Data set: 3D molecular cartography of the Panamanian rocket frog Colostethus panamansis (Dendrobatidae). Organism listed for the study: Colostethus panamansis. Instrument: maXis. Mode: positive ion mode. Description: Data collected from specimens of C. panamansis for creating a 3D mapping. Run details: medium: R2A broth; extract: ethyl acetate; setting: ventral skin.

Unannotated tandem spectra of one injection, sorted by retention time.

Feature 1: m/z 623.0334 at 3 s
abundant (> 25 %): 477.990 540.006 558.017 623.032
less abundant (5–25 %): 289.943 331.953 351.960 393.970 413.976 415.974 455.986 475.995 541.008
low abundance (≤ 5 %): 287.948 291.939 478.986

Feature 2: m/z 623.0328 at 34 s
abundant (> 25 %): 477.990 540.006 558.017 623.031
less abundant (5–25 %): 289.942 331.954 351.959 393.969 413.976 415.974 455.987 475.993 541.009
low abundance (≤ 5 %): 290.927 353.956 457.984 478.988

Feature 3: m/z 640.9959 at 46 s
abundant (> 25 %): 273.233 426.850 456.004 525.085 543.807 602.013

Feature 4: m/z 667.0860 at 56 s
abundant (> 25 %): 622.032
less abundant (5–25 %): 477.988 540.003 623.032
low abundance (≤ 5 %): 351.957

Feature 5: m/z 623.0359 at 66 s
abundant (> 25 %): 477.988 540.006 558.015 623.032
less abundant (5–25 %): 289.944 331.953 351.959 393.971 413.976 415.971 455.985 475.993 541.007
low abundance (≤ 5 %): 204.972 269.937 287.947 290.928 352.942 353.954 457.987 559.017

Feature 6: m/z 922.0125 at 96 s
abundant (> 25 %): 922.007
less abundant (5–25 %): 622.046 644.004
low abundance (≤ 5 %): 190.894 300.894 351.178 790.001 881.684

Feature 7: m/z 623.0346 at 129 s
abundant (> 25 %): 477.988 540.005 558.017 623.031
less abundant (5–25 %): 289.943 331.953 351.963 393.970 413.977 415.973 455.987 475.993 541.009
low abundance (≤ 5 %): 287.949 457.981 478.991

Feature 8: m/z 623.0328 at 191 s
abundant (> 25 %): 477.987 540.006 558.016 623.033
less abundant (5–25 %): 289.944 331.954 351.960 393.970 413.978 415.971 455.987 457.984 475.993 478.988 541.010
low abundance (≤ 5 %): 287.946 290.927 329.957 353.960

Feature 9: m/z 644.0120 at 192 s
abundant (> 25 %): 644.009
less abundant (5–25 %): 407.777
low abundance (≤ 5 %): 452.846 488.301 516.724 574.832 602.019

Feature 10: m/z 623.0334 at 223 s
abundant (> 25 %): 477.988 540.006 558.016 623.032
less abundant (5–25 %): 289.944 331.953 351.960 393.970 413.976 415.971 455.987 457.980 475.994 541.009
low abundance (≤ 5 %): 274.932 287.949 291.937 329.957 333.949

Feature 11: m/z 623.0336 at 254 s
abundant (> 25 %): 477.989 540.006 558.017 623.032
less abundant (5–25 %): 289.944 331.954 351.959 393.971 413.976 415.973 455.988 475.993 541.008
low abundance (≤ 5 %): 269.935 287.944 352.945 353.959 373.963 411.980 457.982 478.986 559.018

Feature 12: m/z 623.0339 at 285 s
abundant (> 25 %): 477.990 540.006 558.017 623.031
less abundant (5–25 %): 269.938 289.943 329.958 331.953 333.951 351.960 373.964 393.970 413.977 415.973 455.987 457.984 475.994 541.010 559.020
low abundance (≤ 5 %): 125.993 311.948 353.957

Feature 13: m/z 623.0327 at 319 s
abundant (> 25 %): 477.989 540.006 558.016 623.033
less abundant (5–25 %): 331.954 351.959 393.971 413.976 415.973 455.989 457.984 475.993 541.008
low abundance (≤ 5 %): 289.943 291.938 311.947 333.947 353.955 478.986

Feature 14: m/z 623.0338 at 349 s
abundant (> 25 %): 477.989 540.006 558.016 623.032
less abundant (5–25 %): 269.936 289.942 331.954 351.960 393.971 413.978 415.972 455.988 457.984 475.993 541.009
low abundance (≤ 5 %): 287.950 290.930 291.941 333.948 353.955 476.997 559.016

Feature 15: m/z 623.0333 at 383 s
abundant (> 25 %): 477.990 540.007 558.017 623.033
less abundant (5–25 %): 289.942 331.954 351.960 373.964 393.972 413.977 415.972 455.987 475.994 541.011
low abundance (≤ 5 %): 287.946 291.940 353.952 391.975 395.969 457.984 478.983

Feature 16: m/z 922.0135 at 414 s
abundant (> 25 %): 922.012
less abundant (5–25 %): 181.041 622.028 790.009 793.580
low abundance (≤ 5 %): 698.029 713.948 834.725 840.875

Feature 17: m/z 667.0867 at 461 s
abundant (> 25 %): 622.030
less abundant (5–25 %): 477.983 540.005 623.032
low abundance (≤ 5 %): 212.982 337.022 353.956 490.762 621.913 624.033

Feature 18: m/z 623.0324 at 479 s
abundant (> 25 %): 477.990 540.007 558.018 623.031
less abundant (5–25 %): 289.943 290.927 331.954 351.960 353.957 373.964 393.971 413.977 415.972 455.986 457.981 475.995 541.009
low abundance (≤ 5 %): 269.934 333.952 352.942 391.973 395.968

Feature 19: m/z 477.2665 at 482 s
abundant (> 25 %): 432.201 477.265
less abundant (5–25 %): 120.085 151.088 163.109 175.119 177.081 178.083 182.078 208.136 224.009 248.158 266.138 293.866 294.172 295.172 339.232 386.196 414.197 418.199 433.202 434.210

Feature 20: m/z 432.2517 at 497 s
abundant (> 25 %): 137.072 182.128 221.163 387.194 432.255
less abundant (5–25 %): 125.070 148.992 170.133 183.135 187.069 249.160 259.033 292.838 294.215 325.254 367.313 369.986 415.230
low abundance (≤ 5 %): 116.109 151.048 209.131 415.797

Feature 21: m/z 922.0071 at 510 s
abundant (> 25 %): 922.015
less abundant (5–25 %): 163.002 167.068 174.014 204.061 256.042 266.156 390.724 430.796 435.371 622.021 638.533 650.000 670.923 741.039 748.821 825.865 907.055
low abundance (≤ 5 %): 304.157 604.602 664.858 704.943

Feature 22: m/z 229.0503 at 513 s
abundant (> 25 %): 125.071 181.097
less abundant (5–25 %): 126.076 153.100 182.062 182.101 185.926
low abundance (≤ 5 %): 112.054 116.048 163.084 165.907 184.957 193.047 203.938 204.949 211.118

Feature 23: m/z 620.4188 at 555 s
abundant (> 25 %): 477.987 540.006 558.016
less abundant (5–25 %): 287.946 289.941 331.955 351.956 393.970 395.966 413.977 415.972 455.987 457.986 475.993 541.009
low abundance (≤ 5 %): 269.935 291.940 311.944 329.960 352.946 353.955 373.958

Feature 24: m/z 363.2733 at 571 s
abundant (> 25 %): 193.131
less abundant (5–25 %): 194.138 211.141
low abundance (≤ 5 %): 120.980 126.090 130.068 149.044 149.134 152.064 181.078 195.120 201.015 214.114 274.337 278.934 279.013 297.986 319.195

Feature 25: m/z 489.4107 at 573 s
abundant (> 25 %): 444.352 445.348 489.412
less abundant (5–25 %): 135.082 217.076 370.278 444.293 446.348 466.782
low abundance (≤ 5 %): 115.074 143.104 187.016 191.065 192.026 194.969 215.097 229.037 312.365 331.169 378.097 420.813 487.287

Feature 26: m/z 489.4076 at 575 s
abundant (> 25 %): 444.353 489.408
less abundant (5–25 %): 115.964 149.061 158.979 185.016 192.907 211.048 213.053 215.109 251.098 277.108 279.125 291.077 292.915 299.161 417.832 426.332 445.351 446.367 457.280 474.297

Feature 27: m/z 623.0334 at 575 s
abundant (> 25 %): 477.990 540.006 558.017 623.032
less abundant (5–25 %): 269.939 289.943 329.960 331.954 351.958 352.946 353.952 373.965 393.971 413.976 415.972 455.988 457.983 475.993 541.008
low abundance (≤ 5 %): 125.993 395.967 559.013

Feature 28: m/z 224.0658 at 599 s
abundant (> 25 %): 115.961 129.071 133.064 148.961 171.027 191.004 191.998 192.021 194.997 197.966 205.057 207.035 208.034 208.859 209.010 210.012 211.019
less abundant (5–25 %): 167.064 202.959

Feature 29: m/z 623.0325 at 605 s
abundant (> 25 %): 475.994 477.991 540.006 558.017 623.032
less abundant (5–25 %): 269.938 287.947 289.944 290.928 291.934 311.949 331.954 351.959 391.979 393.970 413.977 415.973 455.988 457.981 541.011 559.021
low abundance (≤ 5 %): 125.991

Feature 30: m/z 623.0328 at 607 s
abundant (> 25 %): 477.990 540.005 558.015 623.031
less abundant (5–25 %): 289.947 331.952 333.954 351.959 393.972 413.976 415.971 455.988 475.996 541.003
low abundance (≤ 5 %): 204.976 329.959 352.954 353.951 391.970 395.968 457.984 478.987

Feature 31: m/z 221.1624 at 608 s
abundant (> 25 %): 96.939 119.036 135.090 169.035 191.004 207.031 209.015
less abundant (5–25 %): 194.999

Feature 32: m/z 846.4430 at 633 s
abundant (> 25 %): 119.085 415.212 437.194
less abundant (5–25 %): 120.090 135.081 281.140 416.213 417.224 438.196
low abundance (≤ 5 %): 133.067 147.064 282.145

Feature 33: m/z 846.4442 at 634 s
abundant (> 25 %): 437.189
less abundant (5–25 %): 119.088 129.054 135.081 164.999 172.034 204.958 220.124 220.893 259.128 313.036 319.160 396.969 411.284 415.209 416.206 433.226 433.312 438.193 578.517 644.003 668.255

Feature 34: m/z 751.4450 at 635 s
abundant (> 25 %): 437.196 438.194 749.271
less abundant (5–25 %): 154.974 278.865 439.202 659.260
low abundance (≤ 5 %): 177.091 255.123 259.125 324.147 338.203 339.365 378.959 379.202 438.268 439.245 511.190 554.023 602.228 658.243 710.929

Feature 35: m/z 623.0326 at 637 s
abundant (> 25 %): 477.991 540.006 558.020 623.033
less abundant (5–25 %): 125.992 289.946 291.936 331.957 333.948 351.959 353.956 373.966 393.969 413.977 415.972 455.989 457.980 475.993 478.984 541.011
low abundance (≤ 5 %): 290.928 352.948

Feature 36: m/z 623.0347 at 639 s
abundant (> 25 %): 475.992 477.989 540.005 558.014 623.031
less abundant (5–25 %): 289.944 331.952 351.959 353.959 393.970 395.970 413.977 415.974 455.989 457.984 478.987 541.007
low abundance (≤ 5 %): 291.943 352.942 414.964 416.955 559.018

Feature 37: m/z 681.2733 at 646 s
abundant (> 25 %): 681.271
less abundant (5–25 %): 189.012 196.873 197.075 207.078 235.126 251.157 277.143 303.194 337.112 341.040 348.158 357.224 361.232 375.252 543.252 545.270 591.273 617.510 635.271 636.264 643.283

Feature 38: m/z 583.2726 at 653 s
abundant (> 25 %): 583.272
less abundant (5–25 %): 112.014 115.079 173.080 179.100 184.953 211.023 225.080 226.175 234.895 237.185 261.016 277.108 287.136 296.103 297.129 339.234 466.296 537.009 537.273 558.019 580.398

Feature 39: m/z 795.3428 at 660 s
abundant (> 25 %): 795.337
less abundant (5–25 %): 103.123 293.216 479.237 705.346 750.342 793.522
low abundance (≤ 5 %): 111.086 123.076 174.082 252.931 343.149 355.238 437.206 481.255 529.289 535.067 545.174 577.487 647.543 752.302 781.232

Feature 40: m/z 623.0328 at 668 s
abundant (> 25 %): 455.989 477.989 540.006 558.020 623.034
less abundant (5–25 %): 291.940 331.955 351.955 371.967 393.970 395.973 413.978 415.974 416.962 457.981 475.992 541.012 559.023
low abundance (≤ 5 %): 287.951 290.929 353.959 496.000

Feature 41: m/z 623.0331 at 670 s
abundant (> 25 %): 477.993 540.007 558.016 623.032
less abundant (5–25 %): 289.943 290.928 331.952 333.949 351.959 393.972 413.975 415.973 455.988 457.984 475.994 541.013
low abundance (≤ 5 %): 291.940 329.961 349.966 373.971 395.966 559.024

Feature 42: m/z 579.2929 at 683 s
abundant (> 25 %): 301.139
less abundant (5–25 %): 149.022 181.050 181.124 230.039 279.168 281.132 295.108 296.302 302.145 305.240 315.198 322.089 331.168 334.247 347.226 377.263 402.994 508.235 517.410 576.379 577.437

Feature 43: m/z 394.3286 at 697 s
abundant (> 25 %): 394.330
less abundant (5–25 %): 108.085 113.099 125.021 183.097 189.163 225.129 261.099 277.144 284.301 291.167 309.199 310.347 311.215 317.167 319.190 333.130 333.209 336.229 337.230 352.361 367.152

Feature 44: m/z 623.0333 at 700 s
abundant (> 25 %): 477.989 540.005 558.017 623.030
less abundant (5–25 %): 325.212 331.956 351.958 393.971 413.978 415.973 455.988 457.987 475.997 478.990 541.009
low abundance (≤ 5 %): 245.933 289.946 319.224 349.966 353.955 411.980 456.990

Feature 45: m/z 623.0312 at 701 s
abundant (> 25 %): 477.990 540.007 558.018 623.033
less abundant (5–25 %): 287.946 333.951 351.962 393.972 413.974 415.971 455.990 457.984 475.992 541.004
low abundance (≤ 5 %): 274.935 289.944 329.962 331.954 373.964

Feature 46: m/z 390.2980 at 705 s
abundant (> 25 %): 390.297
less abundant (5–25 %): 109.061 124.089 149.020 149.086 164.996 177.012 194.114 223.176 225.037 233.114 244.137 250.144 273.145 277.183 279.165 331.101 331.218
low abundance (≤ 5 %): 119.085 289.203 305.205 335.290

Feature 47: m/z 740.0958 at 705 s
abundant (> 25 %): 740.095
less abundant (5–25 %): 97.029 141.053 177.166 181.086 202.081 211.102 242.142 243.144 256.157 282.155 341.199 609.283 737.334 737.502
low abundance (≤ 5 %): 167.053 185.075 200.104 215.131 324.182 352.061 393.257

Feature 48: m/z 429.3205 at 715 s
abundant (> 25 %): 429.318
less abundant (5–25 %): 382.228
low abundance (≤ 5 %): 95.089 107.085 123.037 137.094 149.132 163.002 171.012 173.102 181.083 231.007 247.234 249.164 253.139 280.155 298.171 301.160 319.308 327.191 383.247 427.289

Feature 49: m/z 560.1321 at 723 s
abundant (> 25 %): 224.067 225.058 301.061 560.132
less abundant (5–25 %): 223.066 226.047 227.047 229.021 268.995 285.013 286.008 287.008 300.059 302.061 303.048 305.238 306.019 356.069 357.064 358.069 359.066 503.434

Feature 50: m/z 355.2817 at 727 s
abundant (> 25 %): 355.278
less abundant (5–25 %): 95.107 107.075 111.088 125.099 163.156 170.002 175.030 193.127 197.132 235.241 245.237 265.183 277.174 311.213 312.171 319.303 338.260

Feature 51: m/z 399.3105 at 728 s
abundant (> 25 %): 399.309
less abundant (5–25 %): 209.079 397.325
low abundance (≤ 5 %): 97.078 101.060 127.083 165.054 179.068 193.191 194.081 201.088 206.122 212.078 221.230 233.233 240.274 254.182 281.172 291.172 297.172 336.229 397.369

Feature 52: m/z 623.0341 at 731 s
abundant (> 25 %): 393.971 477.990 540.007 558.014 623.030
less abundant (5–25 %): 247.934 254.922 287.948 289.941 290.923 329.960 331.954 351.960 391.972 394.975 413.978 415.969 416.966 455.989 457.986 475.995 541.005

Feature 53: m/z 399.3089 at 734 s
abundant (> 25 %): 399.307
less abundant (5–25 %): 97.064 206.092 209.083 291.166 336.228 343.218
low abundance (≤ 5 %): 111.043 111.123 118.047 136.121 139.078 163.148 179.076 189.061 194.085 237.136 240.165 267.126 268.980 311.198 341.189

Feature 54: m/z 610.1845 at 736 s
abundant (> 25 %): 167.058 239.096 285.014 299.064 355.070 356.069
less abundant (5–25 %): 149.043 221.082 240.094 281.050 286.010 287.009 300.061 301.066 303.026 357.069 373.078 374.082 400.983 415.035 418.990 419.992

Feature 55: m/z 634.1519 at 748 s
abundant (> 25 %): 357.068 358.070 634.151
less abundant (5–25 %): 223.062 224.065 225.062 226.043 227.044 228.040 285.008 286.005 287.011 299.062 300.061 301.062 302.060 303.057 355.070 356.069 359.064 361.023 373.101

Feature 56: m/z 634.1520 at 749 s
abundant (> 25 %): 227.041 356.071 357.068 359.063 360.022 634.150
less abundant (5–25 %): 181.082 223.064 224.070 225.047 226.045 285.012 299.059 300.071 301.065 302.057 355.070 358.073 362.029 363.014 374.095 577.369

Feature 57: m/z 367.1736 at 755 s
abundant (> 25 %): 95.086 118.074 121.060 123.041 154.085 164.042 186.134 195.056 195.103 212.187 233.021 237.117 250.219 251.123 263.125 309.156 365.301

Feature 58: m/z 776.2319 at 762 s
abundant (> 25 %): 223.062 285.011 299.061 355.068 356.070 359.028
less abundant (5–25 %): 167.056 224.061 225.044 267.003 281.052 297.079 300.061 301.060 303.020 341.022 357.068 360.029 361.026 371.102 373.084 429.088

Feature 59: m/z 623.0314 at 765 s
abundant (> 25 %): 477.989 540.008 623.033
less abundant (5–25 %): 137.058 204.979 265.103 266.983 269.942 307.951 331.951 351.964 353.955 393.975 395.965 413.980 415.975 416.955 455.981 476.001 541.012 558.014 621.426

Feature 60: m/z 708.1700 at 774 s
abundant (> 25 %): 299.064 355.073 356.075 357.069 361.027 708.167
less abundant (5–25 %): 223.061 224.062 225.062 227.043 287.005 300.064 301.061 302.060 358.067 359.028 360.028 373.097 374.077 432.082 705.570 706.571

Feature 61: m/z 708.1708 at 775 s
abundant (> 25 %): 223.061 225.056 300.065 301.060 356.068 357.066 358.069 361.025 708.167
less abundant (5–25 %): 168.057 285.011 299.060 302.062 355.074 359.030 359.065 360.031 362.025 373.094 431.088 705.552 706.572

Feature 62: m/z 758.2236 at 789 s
abundant (> 25 %): 167.055 225.045 239.096 299.062 300.061 355.066 359.028 415.037 429.091
less abundant (5–25 %): 227.026 227.047 240.093 281.055 295.100 357.066 360.027 416.039 430.089 431.086 503.101 504.107 559.549

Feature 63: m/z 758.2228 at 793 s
abundant (> 25 %): 167.056 239.095 299.062 355.069 359.027 415.036 429.087
less abundant (5–25 %): 221.084 225.044 240.097 281.050 285.008 300.062 301.058 341.015 356.072 360.030 361.026 416.037 430.092 431.089 503.105
